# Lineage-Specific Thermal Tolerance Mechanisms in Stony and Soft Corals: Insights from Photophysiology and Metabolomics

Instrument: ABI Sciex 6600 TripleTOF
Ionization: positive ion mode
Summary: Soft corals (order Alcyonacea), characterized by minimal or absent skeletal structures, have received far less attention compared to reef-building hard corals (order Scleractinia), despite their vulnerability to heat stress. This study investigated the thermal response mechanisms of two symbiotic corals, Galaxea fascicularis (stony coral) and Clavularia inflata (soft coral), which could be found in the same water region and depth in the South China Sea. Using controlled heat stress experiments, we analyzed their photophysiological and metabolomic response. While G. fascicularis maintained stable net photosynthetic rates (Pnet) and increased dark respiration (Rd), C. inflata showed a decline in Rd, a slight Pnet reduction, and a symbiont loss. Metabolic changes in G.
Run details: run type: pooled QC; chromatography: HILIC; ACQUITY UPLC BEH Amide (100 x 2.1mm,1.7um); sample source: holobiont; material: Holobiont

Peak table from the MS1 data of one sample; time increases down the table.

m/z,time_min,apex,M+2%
654.251,4.35,1.3e6,-
558.229,4.35,1.3e6,-
315.195,4.35,1.2e6,-
635.256,4.35,1.1e6,-
321.156,4.35,1.1e6,-
298.274,4.35,1.1e6,-
267.098,4.35,9.9e5,-
674.365,4.35,9.8e5,-
543.230,4.35,9.7e5,-
317.019,4.36,1.0e6,-
112.112,4.38,3.0e6,-
74.071,4.38,1.9e6,-
281.134,4.38,1.2e6,-
258.119,4.38,1.1e6,-
240.108,4.39,4.6e6,14
196.073,4.39,4.5e6,-
256.086,4.39,3.8e6,-
102.055,4.39,2.0e6,-
140.107,4.39,2.0e6,-
216.171,4.39,1.1e6,-
95.049,4.39,1.1e6,-
159.115,4.40,6.8e6,-
99.055,4.40,5.1e6,-
287.208,4.40,4.3e6,-
104.107,4.40,3.7e6,-
199.039,4.40,1.3e6,-
255.091,4.41,1.6e6,-
289.151,4.41,1.3e6,-
120.081,4.41,1.0e6,-
130.098,4.42,1.1e7,-
126.022,4.42,3.9e6,-
185.059,4.42,1.3e6,-
94.065,4.44,3.1e6,-
112.087,4.45,3.4e6,-
70.065,4.45,1.3e6,-
213.146,4.45,9.9e5,-
203.103,4.45,9.9e5,-
98.975,4.46,1.2e7,-
83.060,4.46,6.9e6,-
104.107,4.46,5.8e6,-
